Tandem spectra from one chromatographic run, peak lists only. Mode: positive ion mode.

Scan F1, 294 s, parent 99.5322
mz,intensity
79.0170,29
87.0665,12
88.0238,100
97.0278,73

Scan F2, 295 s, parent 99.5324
mz,intensity
79.0189,78
80.0198,11
80.9946,8
88.0239,100
97.0290,66

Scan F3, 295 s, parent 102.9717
mz,intensity
84.9594,100
88.0243,26
97.0282,36
102.9705,7

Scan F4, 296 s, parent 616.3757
mz,intensity
103.0760,8
117.0952,10
131.1057,13
219.1534,11
334.9719,9
354.0010,7
359.2213,8
393.2458,6
399.2827,6
401.0243,6
409.8633,7
430.8199,6
453.1804,10
480.8652,7
571.4102,6
586.3796,8
589.7463,7
613.3490,12
613.8960,6
614.3901,9
614.8570,7
616.3726,100

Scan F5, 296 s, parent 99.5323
mz,intensity
78.0028,22
79.0181,80
83.0031,18
88.0240,100
88.1232,14
95.0915,6
97.0309,80

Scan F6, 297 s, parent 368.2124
mz,intensity
186.0421,100
187.0464,10
188.0410,7
226.2162,72
227.2200,20
288.2531,48
289.2591,12
368.2100,89

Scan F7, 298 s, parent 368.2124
mz,intensity
106.0882,6
186.0439,100
187.0458,8
188.0395,6
226.2168,48
227.2194,4
288.2521,47
289.2539,8
368.2099,76

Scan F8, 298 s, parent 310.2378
mz,intensity
123.1140,63
131.0007,52
178.0731,60
185.0795,57
212.9228,79
216.9772,81
233.1026,61
236.8643,63
237.0458,30
247.0818,46
258.8943,45
260.9245,56
266.1508,67
270.9129,52
273.8991,64
274.1678,46
293.2358,52
294.9193,31
299.9073,100
301.9117,52
308.1248,40
308.1935,56

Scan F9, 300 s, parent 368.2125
mz,intensity
90.9770,27
110.0674,23
175.0560,34
183.0828,28
186.0433,87
192.9865,21
226.2268,32
235.1357,19
277.1004,30
288.2462,58
289.2591,23
300.8409,22
308.9179,22
316.9114,26
321.1217,38
332.8592,23
339.8870,28
350.8669,36
350.8922,20
360.8806,23
366.2776,100
368.2143,27

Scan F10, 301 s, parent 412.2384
mz,intensity
150.1133,8
226.2162,100
227.2201,12
332.2791,91
333.2829,23

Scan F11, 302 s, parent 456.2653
mz,intensity
194.1390,4
226.2163,100
227.2200,18
376.3048,93
377.3075,23

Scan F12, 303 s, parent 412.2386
mz,intensity
134.0875,17
180.0805,22
226.2174,100
227.2226,20
230.1092,35
251.1260,26
286.8939,18
316.9757,16
327.9133,16
331.1699,17
332.2829,100
334.8554,20
337.8973,17
352.0260,19
355.2615,22
368.8788,19
373.8542,21
385.1537,17
385.2008,14
388.8860,18
389.8875,18
404.2118,16

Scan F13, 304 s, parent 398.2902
mz,intensity
161.0112,10
165.0683,9
201.0866,10
207.2069,10
210.0994,8
263.1605,5
265.0891,4
269.9195,8
270.8874,5
291.1099,6
292.8752,10
302.9007,9
310.9110,7
329.1931,6
339.1057,5
349.1514,4
366.3961,8
367.8788,8
371.2192,5
386.1187,10
389.2424,9
398.2874,100

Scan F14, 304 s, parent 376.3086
mz,intensity
105.1080,21
113.0287,22
204.8724,18
217.1643,19
226.2149,100
251.9934,19
255.0676,31
272.8849,23
273.8525,18
275.0108,23
277.1542,23
291.9151,21
297.9215,18
305.1641,25
314.8807,17
330.2560,17
335.9417,15
347.9032,23
356.1747,19
369.8659,20
374.2568,17
376.3049,51

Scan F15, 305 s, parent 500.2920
mz,intensity
226.2168,100
227.2204,17
238.1683,7
420.3314,61
421.3340,13

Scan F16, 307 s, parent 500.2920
mz,intensity
103.0756,8
117.0922,6
226.2168,100
227.2214,11
238.1660,4
420.3337,75
421.3384,19

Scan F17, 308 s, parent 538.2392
mz,intensity
104.0687,7
172.1126,7
191.1265,7
207.0545,28
224.1004,6
233.0698,26
234.0733,7
251.0814,29
283.1704,7
326.3622,6
328.3137,7
366.8526,6
368.1702,7
448.7741,7
456.7584,8
482.7909,7
523.7921,7
524.2869,7
535.3318,35
535.8265,35
536.3322,29
538.2352,100

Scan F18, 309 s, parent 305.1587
mz,intensity
93.0727,7
153.1318,5
158.0482,6
188.0906,10
235.9661,3
255.0700,2
255.1559,1
263.0753,13
264.0836,7
267.1646,8
281.0827,7
287.1494,4
297.1592,7
303.1357,11
303.1892,4
305.1555,100

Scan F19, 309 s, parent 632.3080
mz,intensity
222.9292,1
237.0649,1
239.0856,1
252.1591,1
287.1404,1
294.8645,1
327.1352,1
359.8823,1
376.2447,1
407.0992,3
414.7934,1
447.4931,1
453.7981,1
505.8105,1
512.3534,12
513.3526,4
514.3619,1
519.2977,1
629.2767,1
630.2647,1
630.3834,1
632.3030,100

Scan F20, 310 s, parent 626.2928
mz,intensity
161.1371,3
189.0433,9
207.0503,6
233.0690,21
251.0821,9
277.0943,14
286.2808,3
316.1175,3
321.1225,33
388.7730,3
396.2439,5
401.0872,5
414.3683,3
426.2870,3
476.1273,4
519.7608,3
531.8275,4
546.3288,5
547.3344,4
607.0152,4
623.8282,3
626.2877,100

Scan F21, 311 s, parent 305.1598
mz,intensity
90.0645,4
111.1173,5
149.0123,5
185.0490,4
189.0250,4
204.8761,7
211.0237,6
227.0506,2
227.8936,8
245.1522,6
249.3102,1
259.1066,3
260.9114,6
262.9195,6
263.9237,5
269.9152,4
271.9518,2
279.9162,6
283.1259,6
303.1182,3
303.1445,3
305.1601,100

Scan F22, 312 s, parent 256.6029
mz,intensity
128.9892,10
131.0000,10
135.0788,53
147.0377,14
147.9956,9
165.0676,15
167.0151,10
169.0468,13
169.1802,13
173.0121,11
178.0600,33
191.0342,21
192.0191,9
219.9347,10
227.0604,9
230.9310,9
236.0623,8
236.0892,42
239.1501,18
245.0904,69
249.9401,10
254.1024,100

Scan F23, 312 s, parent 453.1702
mz,intensity
175.1358,5
203.1197,7
225.0988,6
263.8751,6
290.9135,9
303.3159,9
329.8890,7
347.8860,8
374.8205,6
378.8498,7
379.8344,6
391.2469,6
397.8959,9
404.3071,6
409.2729,11
419.8198,8
422.6526,6
427.0212,6
427.2858,10
437.1928,12
446.8383,6
453.1646,100

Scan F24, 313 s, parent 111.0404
mz,intensity
79.0164,20
90.5246,22
97.0293,20
97.5294,5
98.5135,13
99.5315,100
108.5366,11

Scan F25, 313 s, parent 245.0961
mz,intensity
119.0870,19
135.0811,36
140.9882,10
178.0548,14
186.9038,11
189.9090,19
201.1563,20
203.0181,7
205.1464,20
210.0600,15
214.0642,10
214.1439,68
214.2092,15
218.8630,3
223.1490,14
227.0825,19
232.1610,26
236.0920,47
245.0973,100

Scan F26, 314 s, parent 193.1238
mz,intensity
88.0762,47
109.0994,32
123.1211,36
134.9397,16
138.9176,17
142.0203,33
144.0290,29
155.1004,15
155.9813,12
158.9180,23
158.9726,18
162.0460,51
174.9718,64
176.9814,100
180.0570,64
182.1179,24
184.0482,17

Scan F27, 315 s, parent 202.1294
mz,intensity
102.9469,53
126.0239,59
152.9550,65
161.2119,15
162.0361,54
166.9307,72
180.0543,27
182.1631,84
183.9675,53
191.9406,100
194.9009,94

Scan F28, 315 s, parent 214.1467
mz,intensity
109.1022,19
155.9184,25
164.1076,26
164.9246,21
173.9451,22
178.0520,25
180.0580,16
181.9380,11
182.0276,8
182.1158,20
184.0235,25
198.1676,13
203.9482,12
205.1416,100
207.1353,22
214.1463,40

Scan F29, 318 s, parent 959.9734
mz,intensity
145.0937,7
233.0972,7
354.8008,10
354.8608,6
355.6760,8
383.2491,9
388.9688,9
505.3314,5
577.5028,8
585.6899,6
603.3954,13
620.4039,6
713.9623,6
718.6324,7
742.5411,10
802.6808,8
806.8625,7
818.6270,10
843.5258,5
906.9514,6
911.5729,6
959.9637,100

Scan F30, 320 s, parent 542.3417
mz,intensity
103.0765,4
117.0904,4
133.0850,6
187.1126,4
190.9258,4
269.9230,4
299.1401,5
330.3855,4
338.8471,4
351.3661,4
370.8769,4
375.7812,5
456.3739,5
470.2654,3
491.2736,4
507.4976,13
526.9818,4
539.3257,7
539.8238,11
540.3475,10
540.8243,4
542.3358,100

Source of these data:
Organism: Homo sapiens
Instrument: maXis
This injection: extract: ethanol-water 1:1; clinical group: healthy; material: facial skin swab; method: C18 reverse phase, ESI positive, maXis
Dataset: Shiseido skin samples
